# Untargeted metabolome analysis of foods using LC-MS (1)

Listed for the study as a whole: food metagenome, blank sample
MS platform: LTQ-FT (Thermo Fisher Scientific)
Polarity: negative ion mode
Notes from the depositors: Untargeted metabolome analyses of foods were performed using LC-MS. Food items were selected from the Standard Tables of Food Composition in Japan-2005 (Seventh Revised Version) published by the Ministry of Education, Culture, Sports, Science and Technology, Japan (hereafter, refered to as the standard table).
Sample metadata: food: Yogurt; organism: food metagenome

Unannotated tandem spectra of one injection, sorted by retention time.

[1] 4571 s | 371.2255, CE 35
286.9548:50
299.3381:34
324.9702:42
335.3111:36
353.3553:999
355.3747:41

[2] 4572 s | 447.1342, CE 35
149.0533:433
158.8888:210
179.0975:43
182.8294:42
219.1042:76
241.1228:50
267.2652:97
347.2697:579
348.2100:116
389.3266:108
391.0123:46
403.4561:44
405.0812:57
411.9868:120
417.2184:999
418.0850:52
432.2362:204
433.1750:117

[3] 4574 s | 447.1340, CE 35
148.9855:683
158.8909:259
178.9862:291
210.9903:89
219.0946:112
267.0470:132
347.2098:724
348.1820:109
389.4549:74
401.3096:89
403.2344:102
411.0617:81
417.2207:999
418.2589:218
429.2474:101
431.4479:120
432.2773:348
433.3992:75

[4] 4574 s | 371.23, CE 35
285.1869:37
325.2141:36
335.2064:39
353.3604:999

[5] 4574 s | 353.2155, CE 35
259.1692:80
308.6642:37
317.1302:52
335.2824:999
337.3764:230

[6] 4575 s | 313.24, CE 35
183.1511:136
185.1801:228
195.1020:45
196.7773:31
213.2359:109
215.2018:141
241.2984:39
267.1247:59
269.0543:106
276.7622:41
295.2481:999

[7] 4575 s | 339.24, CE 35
183.0843:308
227.0906:36
321.2345:999
323.2274:143

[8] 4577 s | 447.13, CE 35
149.0698:391
158.9223:190
179.0146:198
219.2336:102
241.0833:136
267.2058:99
333.2564:42
347.1971:311
348.1497:55
367.2925:45
403.3263:44
411.3725:97
417.1669:999
418.2308:205
429.3795:68
431.2328:140
432.2510:312
433.2940:88

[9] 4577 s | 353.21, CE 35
259.3096:164
295.2016:45
309.2884:38
335.2615:999
337.3063:183

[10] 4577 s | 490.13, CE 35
406.0194:32
409.3172:47
445.1967:41
446.1917:56
452.3282:79
454.2750:999
471.6621:63
472.3350:54

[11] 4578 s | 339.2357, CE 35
183.0233:283
239.1500:33
295.0778:50
321.2252:999

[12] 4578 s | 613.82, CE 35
276.9019:345
390.3904:410
399.1590:708
425.8102:257
449.0312:324
510.2903:361
514.5409:228
523.3129:686
541.4686:500
547.4501:999
548.5638:220
570.3297:220
571.3882:216
577.1495:450
578.1768:576
587.6934:430
595.5330:941
596.3130:252

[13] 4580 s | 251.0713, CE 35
79.9100:73
135.0829:66
139.0423:124
149.0281:64
153.0948:192
174.1261:94
179.1752:113
181.2135:82
191.0037:130
205.9006:111
207.1401:999
208.0600:845
209.2359:156
214.8602:646
222.1749:770
223.2338:652
224.1317:293
232.8808:476

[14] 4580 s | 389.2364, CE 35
173.1829:66
185.2305:137
187.0423:125
205.2077:101
229.2654:62
232.9678:94
247.1366:138
261.2530:328
273.2433:181
289.1668:304
295.2984:63
299.1401:76
303.3460:112
313.0308:66
321.2229:93
345.2262:153
371.3830:999
373.3506:127

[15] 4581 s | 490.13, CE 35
452.1229:51
454.2321:999
455.3708:46

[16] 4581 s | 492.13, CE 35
454.2543:465
455.3698:265
456.2655:999
473.9856:70

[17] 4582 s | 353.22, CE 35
259.2183:187
309.2538:112
314.9661:41
316.8127:52
335.3430:999
337.2608:181

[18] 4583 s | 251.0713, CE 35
109.0158:100
124.8892:103
132.8291:76
178.0789:88
179.0510:268
185.0018:108
193.1104:134
203.0473:73
205.1169:150
206.0452:131
207.0550:999
208.1149:698
209.1247:477
215.0803:275
222.1377:335
223.1975:778
233.0659:801
236.1947:207

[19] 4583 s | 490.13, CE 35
443.9248:81
452.3329:69
454.2204:999

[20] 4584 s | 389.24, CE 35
173.0492:131
190.9203:106
200.9861:120
227.0432:93
229.0700:137
233.1788:152
247.0274:124
261.2244:340
275.1868:278
289.2546:404
342.8187:166
345.1530:163
346.7595:113
347.7452:125
353.0633:131
370.8264:293
371.4368:999
373.2824:233

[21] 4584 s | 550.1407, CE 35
202.8446:97
203.8432:126
219.9289:381
221.7561:559
417.4409:133
447.8154:149
455.3289:250
456.2153:999
473.4553:70
491.8315:87
505.5513:164
506.5482:339
507.6089:97
509.5991:155
514.1336:759
515.4158:129
516.2314:533
534.2991:211

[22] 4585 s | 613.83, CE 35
229.0730:290
314.8088:328
389.2034:353
427.5020:369
448.0865:279
461.9089:162
517.7795:820
523.2944:152
549.0347:162
550.3029:507
553.1407:173
560.7923:202
567.2972:658
568.0291:999
569.4277:360
577.3299:336
595.3519:407
596.4737:412

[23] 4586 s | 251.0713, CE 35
116.8972:51
155.1311:81
174.9108:86
180.2159:53
181.1409:88
193.0796:205
195.2426:77
204.8290:49
207.2154:999
208.2093:710
209.0964:509
214.8492:484
221.1503:51
222.1249:227
223.1667:537
223.9990:78
233.1419:227
235.1483:119

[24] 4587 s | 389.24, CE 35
142.9794:44
201.0318:36
216.9697:47
219.2164:35
233.2161:149
243.2525:50
246.9296:76
261.2505:167
287.0418:39
289.2939:227
294.0123:40
315.2451:65
317.3235:41
329.3690:48
342.6868:31
353.4109:140
371.3766:999
373.3426:45

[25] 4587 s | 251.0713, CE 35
96.8568:124
149.1116:591
162.9029:334
179.2135:292
180.9148:97
184.1178:271
193.9778:283
195.0776:226
197.1402:154
208.0462:915
210.1040:142
214.8635:711
216.0218:187
222.2296:999
223.0143:792
224.1933:160
234.1290:350
237.2412:106

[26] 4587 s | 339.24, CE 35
182.9739:263
196.9971:31
271.2513:43
292.7780:35
295.3536:49
321.2371:999
321.9153:36
323.1753:143

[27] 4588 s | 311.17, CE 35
139.1614:35
140.9441:36
148.9755:34
170.0905:50
182.9695:999
211.2141:121
223.8514:31
225.0036:62
226.2054:60
227.2055:51
249.2564:156
251.1826:34
253.3207:50
265.1634:32
267.3035:218
275.0677:51
283.1537:87
293.2084:832

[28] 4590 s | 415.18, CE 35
335.2958:999
397.3458:164

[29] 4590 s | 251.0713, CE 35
110.8908:867
119.8824:988
160.8876:302
162.0289:429
169.2193:291
180.0959:390
183.9604:238
184.9503:484
190.0209:697
195.2142:154
197.0569:421
216.1115:548
217.0114:559
222.0955:441
223.2088:999
224.1675:534
233.1599:852
237.2794:607

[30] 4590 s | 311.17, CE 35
169.9561:62
183.0079:999
184.1098:123
197.0335:91
198.0687:52
211.9691:42
247.2185:35
249.2826:68
253.1719:43
265.0251:56
267.0831:118
292.7411:125

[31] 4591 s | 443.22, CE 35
163.1934:146
186.8271:157
219.2077:193
277.1579:186
313.3888:142
339.2235:150
342.0118:151
347.1161:99
353.1531:250
358.9972:110
387.3866:155
397.2941:347
406.2874:260
407.2958:999
408.2968:146
413.0624:115
424.3596:358
425.4580:619

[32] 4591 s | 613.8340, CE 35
222.9786:159
368.9723:442
377.3803:110
381.0833:244
412.0299:287
425.1596:152
459.0340:375
501.2661:250
517.2455:203
534.2352:98
537.0669:323
567.4633:433
568.2332:999
569.3195:877
589.2146:123
592.1340:366
595.2473:348
596.3563:450

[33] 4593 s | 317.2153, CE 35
299.2341:999
301.2306:43

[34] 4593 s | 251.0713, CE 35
111.0990:108
122.8630:54
130.0497:64
163.8473:63
175.1602:44
180.9984:242
195.2070:408
205.2178:54
207.0719:239
209.0441:999
215.1050:57
216.8863:129
222.1469:51
222.9986:49
223.9893:57
233.2951:161
234.1374:81
236.2568:50

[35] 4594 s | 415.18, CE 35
317.1947:34
335.3750:999
369.2066:36
397.1232:164

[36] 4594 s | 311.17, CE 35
183.0815:999
184.0238:174
197.0987:237
199.1951:49
239.0421:44
247.1447:123
249.2928:116
253.0432:64
267.1828:196
272.8981:33
293.2079:807

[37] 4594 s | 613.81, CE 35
295.0807:131
311.3564:376
331.9720:177
415.6582:175
431.1280:247
447.8992:343
479.0355:265
514.3725:185
539.2502:130
542.4796:535
548.9363:421
561.1325:161
567.5397:999
568.3771:138
570.3925:183
595.5997:515
596.4278:248
599.0456:151

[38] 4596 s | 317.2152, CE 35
299.3146:999

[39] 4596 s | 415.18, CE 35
335.3675:999
397.2115:68

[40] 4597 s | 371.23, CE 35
287.2148:31
327.3305:33
335.3015:39
353.2822:999
355.2969:42

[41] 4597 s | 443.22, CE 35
217.2202:94
225.0765:73
275.1533:92
301.2740:68
313.2098:96
335.4160:126
339.1494:182
347.4315:77
353.2093:249
357.3302:109
364.0559:101
380.9930:68
397.1112:77
399.2956:290
405.4427:137
407.3272:999
408.3085:551
425.2440:269

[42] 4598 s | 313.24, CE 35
111.0609:31
185.0477:121
197.1844:44
199.1665:52
233.2267:33
233.9485:45
239.1780:56
251.1651:187
252.0259:33
267.2318:54
267.8387:32
269.2675:257
293.1587:131
294.2310:79
295.2550:999
296.7359:199

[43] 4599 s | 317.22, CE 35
299.2448:999

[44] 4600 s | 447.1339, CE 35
148.9309:318
150.8221:72
158.8422:236
174.9144:145
178.9007:66
219.1167:999
225.1186:129
267.3311:125
333.1812:135
347.1785:502
389.2208:141
401.6866:67
411.1403:199
412.2708:213
417.0745:819
418.3411:100
429.3441:182
432.3901:168

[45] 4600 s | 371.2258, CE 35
311.2103:42
325.3548:41
335.2095:88
353.3343:999
355.2428:33

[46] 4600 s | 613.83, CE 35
439.3338:475
453.4510:567
461.0911:476
507.3992:186
516.1509:811
518.4597:381
529.3392:642
539.2426:984
545.4062:905
551.5124:321
553.4073:589
567.0677:904
567.9145:405
569.0032:999
570.1483:249
577.3929:564
578.4447:728
595.1330:633

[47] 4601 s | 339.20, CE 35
182.9574:250
184.0518:41
197.0955:41
271.2453:31
295.1840:109
303.2779:62
321.2037:999
322.0419:31
323.2624:118

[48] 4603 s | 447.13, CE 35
148.9842:312
153.1532:106
175.0547:184
209.1618:161
219.1434:999
224.9731:185
241.0530:113
347.2161:181
372.4164:100
375.1683:157
401.2027:181
402.9468:171
403.7391:275
411.2763:282
415.5100:182
417.1467:561
429.3867:235
431.3756:107

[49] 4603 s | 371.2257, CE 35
313.1188:35
325.0786:45
327.1948:59
353.1894:999
355.3267:72

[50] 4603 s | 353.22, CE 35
257.2528:57
269.1972:41
285.1701:37
307.2811:31
309.1973:81
317.3301:36
335.2576:999
337.3161:293

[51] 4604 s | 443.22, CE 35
162.9935:360
185.0207:248
221.2756:150
293.0885:156
313.2578:231
340.7753:154
351.1245:335
353.3583:873
373.3782:349
387.2894:937
397.2255:619
404.4008:150
406.1552:575
407.2863:999
408.2641:582
414.9184:479
425.5168:628
427.2459:147

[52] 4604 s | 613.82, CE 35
267.0068:423
320.0963:273
324.6511:406
415.4706:637
416.2191:466
529.6632:612
539.7776:536
541.4586:592
550.3732:991
555.9808:397
567.0744:399
568.1110:324
568.9401:519
575.4750:552
576.7300:832
577.3766:339
578.4104:329
596.2175:999

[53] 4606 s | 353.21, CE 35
259.3024:191
309.3500:117
311.2545:39
315.1217:38
335.2440:999
336.9955:243

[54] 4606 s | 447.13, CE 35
148.9864:314
152.8991:270
159.1514:231
175.0574:335
219.1262:999
226.8426:99
276.9489:329
362.4291:122
373.0052:121
384.6996:370
389.4333:53
400.9551:395
403.2831:234
417.2688:95
418.0609:89
429.2581:135
432.4339:155

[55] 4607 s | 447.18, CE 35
149.0468:129
152.8840:122
158.9145:157
164.9497:95
175.1161:122
219.2190:999
225.0907:153
241.0243:85
343.3833:84
347.1337:346
389.2514:127
401.3335:100
401.9514:160
417.3171:820
424.8592:109
428.2638:132
429.2506:346
430.3561:183

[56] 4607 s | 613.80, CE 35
205.0033:126
293.9589:143
416.1489:199
428.3846:224
433.4618:112
465.5527:146
466.5652:178
513.1561:144
529.8964:158
531.0887:181
534.3156:328
545.0058:134
551.3371:155
564.8726:260
567.2011:999
570.3272:154
577.5273:310
578.5839:129

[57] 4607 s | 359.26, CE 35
277.2658:52
279.2088:38
316.2520:39
323.3901:48
325.1573:37
341.2714:999
343.3315:112

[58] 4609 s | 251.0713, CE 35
74.9689:57
108.8489:48
113.0493:41
164.8956:126
189.2177:218
192.0512:52
193.1172:70
195.0243:76
204.7605:57
206.2359:210
207.2216:942
208.1654:272
209.1479:868
212.8614:126
214.8034:546
222.0312:389
223.1140:999
232.7908:836

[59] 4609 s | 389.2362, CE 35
129.0693:105
201.1305:155
219.1494:228
233.1655:240
247.2163:289
261.1898:566
275.3175:602
289.2687:531
303.3322:120
309.2866:96
331.2837:123
335.2623:152
343.1647:90
345.1495:189
353.4233:250
370.3312:122
371.3047:999
372.3106:181

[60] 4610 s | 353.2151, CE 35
259.2415:190
268.9635:82
306.7984:55
309.1372:62
317.3230:62
335.3340:999
337.3656:238
